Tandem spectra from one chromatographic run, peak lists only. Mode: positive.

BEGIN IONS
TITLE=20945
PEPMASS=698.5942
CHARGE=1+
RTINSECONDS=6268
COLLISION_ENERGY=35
682.424 23
681.681 30
680.902 59
667.614 18
649.545 18
612.782 26
611.596 58
597.818 16
593.498 100
592.567 21
580.554 45
579.470 38
566.539 28
551.740 40
471.294 26
467.480 26
445.224 25
443.384 19
437.426 27
436.486 18
425.365 59
411.026 52
409.337 39
399.397 24
398.329 18
397.313 31
384.436 32
369.433 29
END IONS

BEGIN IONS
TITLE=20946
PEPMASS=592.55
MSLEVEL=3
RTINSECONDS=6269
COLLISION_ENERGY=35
497.957 11
297.238 28
280.221 7
262.477 15
254.397 22
253.224 100
244.290 7
217.094 25
208.513 12
193.012 24
183.049 11
END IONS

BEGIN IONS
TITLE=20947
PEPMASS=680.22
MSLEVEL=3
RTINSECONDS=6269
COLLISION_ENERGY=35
634.790 39
585.363 7
564.704 22
452.395 65
451.471 26
424.567 100
423.956 71
413.651 8
397.547 17
384.581 11
383.389 28
354.778 25
350.259 9
216.344 9
END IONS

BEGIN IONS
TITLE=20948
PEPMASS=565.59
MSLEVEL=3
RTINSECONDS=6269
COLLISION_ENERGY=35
516.186 17
514.558 21
467.504 28
357.449 32
351.175 15
309.316 12
271.124 30
253.239 100
243.054 13
235.120 55
217.048 97
206.985 37
179.021 17
176.089 14
165.232 14
160.912 22
END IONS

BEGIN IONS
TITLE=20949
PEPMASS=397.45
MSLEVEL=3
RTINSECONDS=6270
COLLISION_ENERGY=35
379.460 11
299.088 18
281.344 5
253.114 100
235.266 46
217.223 27
210.477 8
207.142 9
178.943 8
169.195 12
166.823 14
165.378 9
160.847 14
156.540 3
139.845 14
133.266 5
124.865 10
118.993 4
END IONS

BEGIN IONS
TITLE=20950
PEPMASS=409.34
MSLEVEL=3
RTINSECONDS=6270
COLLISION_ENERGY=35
337.138 3
335.338 12
321.086 5
265.378 100
261.085 4
247.251 16
237.147 21
219.424 5
191.183 8
177.224 4
162.694 7
161.019 7
149.083 8
135.149 8
120.745 6
END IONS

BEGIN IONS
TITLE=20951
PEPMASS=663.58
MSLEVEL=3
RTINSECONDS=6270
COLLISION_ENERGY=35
645.146 12
617.488 2
575.630 100
547.220 5
539.808 17
535.643 3
519.700 10
501.374 3
493.162 3
483.480 14
473.599 14
463.518 3
445.787 11
421.522 2
409.476 56
383.456 9
381.384 35
205.094 6
END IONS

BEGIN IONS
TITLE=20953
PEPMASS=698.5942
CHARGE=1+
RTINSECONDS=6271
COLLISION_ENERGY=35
680.978 48
680.254 74
667.527 4
663.986 6
663.384 11
649.680 11
620.429 4
593.590 33
592.530 100
591.539 14
578.763 5
565.550 21
564.565 10
551.567 6
468.565 4
467.668 10
452.404 4
430.469 4
424.427 26
423.330 13
410.415 24
397.457 44
385.231 4
384.463 9
383.435 12
382.366 5
381.323 7
356.361 4
END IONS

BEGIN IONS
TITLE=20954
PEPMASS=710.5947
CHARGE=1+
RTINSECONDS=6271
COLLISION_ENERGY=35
692.510 4
691.649 3
679.498 12
678.379 2
664.559 3
619.364 4
591.529 100
563.488 18
451.466 8
423.403 32
411.366 3
409.372 36
397.405 28
383.433 19
381.447 3
END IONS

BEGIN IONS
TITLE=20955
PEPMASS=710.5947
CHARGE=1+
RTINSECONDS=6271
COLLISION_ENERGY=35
694.518 7
681.216 14
680.323 8
663.516 59
661.928 4
645.847 5
593.659 11
592.525 61
591.563 6
575.580 58
564.603 9
547.602 36
519.586 5
465.529 5
437.440 4
435.423 19
425.468 6
424.462 16
423.388 7
411.466 13
410.361 21
409.356 73
407.430 12
398.442 16
397.440 15
384.345 5
383.350 100
381.308 55
END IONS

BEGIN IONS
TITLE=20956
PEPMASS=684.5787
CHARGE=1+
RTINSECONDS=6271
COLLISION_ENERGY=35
669.534 3
668.595 3
654.744 3
637.627 39
636.899 9
567.566 6
566.537 22
565.446 4
549.623 68
539.516 3
521.516 10
439.306 8
411.434 4
409.493 3
398.445 8
397.300 5
384.427 6
383.354 100
381.344 57
355.376 11
313.240 2
END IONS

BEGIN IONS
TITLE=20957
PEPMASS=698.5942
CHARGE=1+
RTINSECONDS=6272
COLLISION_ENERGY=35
682.722 18
682.111 40
681.338 71
658.292 19
650.817 25
611.675 88
594.564 58
593.464 70
583.672 28
580.677 36
579.378 39
566.311 25
565.333 35
555.722 19
551.521 43
501.510 16
479.778 16
471.444 18
443.525 38
439.663 23
425.509 58
417.304 46
410.465 100
409.186 30
398.287 90
397.382 76
381.155 18
369.319 41
END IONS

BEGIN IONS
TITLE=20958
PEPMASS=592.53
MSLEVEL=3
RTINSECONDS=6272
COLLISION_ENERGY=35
493.430 8
486.342 9
479.576 7
339.528 20
297.293 28
280.253 21
279.108 30
265.199 18
262.212 6
260.870 26
254.236 100
253.292 22
250.330 13
246.269 28
235.051 9
226.017 9
218.091 8
217.017 50
208.233 10
207.127 11
190.380 5
188.064 12
179.125 11
END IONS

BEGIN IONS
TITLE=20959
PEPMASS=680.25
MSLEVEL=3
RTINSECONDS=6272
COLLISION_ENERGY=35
592.962 17
564.474 100
563.404 42
526.349 39
508.499 40
452.475 13
450.981 40
424.615 99
423.953 37
409.265 17
405.575 34
397.889 11
384.424 63
383.323 43
372.729 34
352.481 47
END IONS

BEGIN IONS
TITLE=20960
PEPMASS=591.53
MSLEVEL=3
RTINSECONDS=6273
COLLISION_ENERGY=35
573.781 11
339.318 55
279.256 65
265.267 66
253.113 100
243.381 28
235.137 65
217.022 42
207.064 20
192.888 14
189.350 9
177.057 10
173.148 94
END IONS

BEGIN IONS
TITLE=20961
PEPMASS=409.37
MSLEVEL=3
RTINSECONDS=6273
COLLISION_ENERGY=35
321.386 6
303.353 2
265.344 100
247.456 21
165.137 2
152.970 4
151.067 4
143.487 2
135.225 3
121.079 2
END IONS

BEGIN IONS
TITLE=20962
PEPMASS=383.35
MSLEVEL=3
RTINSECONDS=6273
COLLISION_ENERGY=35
239.055 40
228.966 9
211.023 100
206.862 8
155.159 5
136.891 18
129.119 8
124.965 10
124.200 41
122.717 8
END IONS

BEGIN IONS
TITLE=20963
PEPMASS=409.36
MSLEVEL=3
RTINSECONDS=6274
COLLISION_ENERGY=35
335.566 9
321.421 5
293.406 7
265.341 100
257.592 5
247.391 23
233.254 3
193.113 5
179.068 5
177.401 5
163.026 11
153.222 8
150.701 9
149.372 11
136.874 11
135.013 31
128.955 8
END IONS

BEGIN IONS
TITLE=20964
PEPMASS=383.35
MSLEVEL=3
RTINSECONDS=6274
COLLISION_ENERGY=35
295.160 9
257.437 5
239.071 100
221.081 13
211.160 7
165.319 3
151.132 3
139.118 3
137.043 11
126.885 4
124.953 10
123.063 14
113.103 4
END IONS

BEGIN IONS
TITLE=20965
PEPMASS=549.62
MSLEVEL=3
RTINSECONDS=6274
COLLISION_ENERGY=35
313.412 100
297.413 13
293.342 8
283.513 11
238.996 25
237.371 41
219.217 42
END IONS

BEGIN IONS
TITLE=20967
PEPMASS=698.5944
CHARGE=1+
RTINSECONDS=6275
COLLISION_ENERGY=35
681.317 13
680.308 64
679.499 15
667.056 3
666.399 4
663.429 6
649.574 6
593.624 23
592.569 100
591.583 19
579.602 7
565.417 9
564.615 13
563.422 3
561.300 3
551.585 8
467.505 3
425.487 8
424.361 25
423.295 11
411.308 6
410.424 20
409.417 14
399.448 6
398.317 40
397.238 25
385.367 4
383.438 24
END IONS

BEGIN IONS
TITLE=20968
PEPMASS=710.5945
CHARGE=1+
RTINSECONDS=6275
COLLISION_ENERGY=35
692.655 5
691.599 4
679.235 12
661.570 2
619.438 3
591.539 100
563.537 10
535.555 2
451.499 3
437.408 2
425.481 3
423.311 34
420.384 2
409.424 37
397.368 35
383.421 23
381.300 2
END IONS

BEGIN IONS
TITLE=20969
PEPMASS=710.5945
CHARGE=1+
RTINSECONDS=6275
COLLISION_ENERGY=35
694.380 8
681.163 21
680.311 11
663.531 78
662.877 4
645.659 14
620.634 4
593.529 14
592.448 96
575.501 72
565.529 4
564.520 13
547.477 59
519.509 4
437.469 10
435.397 34
425.076 7
424.377 16
423.286 18
411.371 21
410.330 21
409.352 100
407.377 11
399.347 8
398.458 15
384.362 23
383.333 99
381.381 84
END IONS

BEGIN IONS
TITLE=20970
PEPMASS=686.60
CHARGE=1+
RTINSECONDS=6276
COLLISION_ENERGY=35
669.355 3
654.866 9
637.520 44
598.815 2
567.583 2
566.485 21
549.562 55
539.131 3
521.587 11
517.342 3
493.540 3
485.333 3
439.476 8
411.410 8
409.452 5
398.450 9
397.331 8
384.393 2
383.427 100
381.378 49
355.380 9
END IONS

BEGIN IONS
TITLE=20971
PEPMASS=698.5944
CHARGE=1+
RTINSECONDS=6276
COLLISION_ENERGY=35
681.433 70
649.355 20
611.631 100
594.724 31
593.643 37
593.000 27
583.363 27
579.633 49
565.689 81
552.681 21
551.584 77
537.666 33
529.327 20
509.388 18
495.360 16
467.510 38
455.700 20
443.428 17
425.501 65
424.230 34
411.448 26
409.294 18
397.380 84
385.234 19
383.452 33
370.293 19
369.272 29
347.318 16
END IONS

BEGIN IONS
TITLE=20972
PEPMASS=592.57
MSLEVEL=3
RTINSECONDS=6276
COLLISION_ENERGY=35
494.514 18
482.689 14
468.370 19
310.098 43
298.222 41
297.576 25
282.161 17
280.169 78
279.344 88
272.403 35
264.986 42
263.015 18
262.359 17
254.110 92
253.214 100
236.413 12
235.258 46
218.222 35
217.292 60
216.608 23
191.233 34
END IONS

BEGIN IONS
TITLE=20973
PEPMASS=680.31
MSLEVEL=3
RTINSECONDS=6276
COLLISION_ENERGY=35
592.635 91
591.677 15
562.796 7
535.526 19
452.310 12
419.450 11
411.507 41
384.560 100
383.634 21
382.816 19
321.627 49
END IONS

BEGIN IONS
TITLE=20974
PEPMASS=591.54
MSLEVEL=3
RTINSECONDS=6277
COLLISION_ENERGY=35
569.658 14
551.518 25
513.033 17
482.113 32
386.432 26
339.344 7
327.337 8
317.398 12
296.270 22
281.039 22
279.666 15
278.916 44
271.057 12
265.548 20
261.304 7
253.155 100
251.160 14
247.204 55
235.403 33
232.365 7
217.096 12
204.993 9
176.957 13
END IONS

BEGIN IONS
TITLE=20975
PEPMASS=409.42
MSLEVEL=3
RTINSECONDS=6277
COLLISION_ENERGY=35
337.474 10
321.206 29
279.720 18
265.296 100
247.349 41
166.974 8
149.015 45
145.149 29
125.102 28
END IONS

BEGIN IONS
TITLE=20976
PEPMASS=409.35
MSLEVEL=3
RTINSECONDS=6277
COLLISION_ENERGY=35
265.279 100
246.909 4
237.241 9
219.462 4
203.419 3
191.265 8
182.790 6
139.149 5
121.053 11
END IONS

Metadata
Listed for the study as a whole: food metagenome, blank sample
Mass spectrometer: LTQ-FT (Thermo Fisher Scientific)
Sample: food: Cheese (Parmesan); organism: food metagenome
Title: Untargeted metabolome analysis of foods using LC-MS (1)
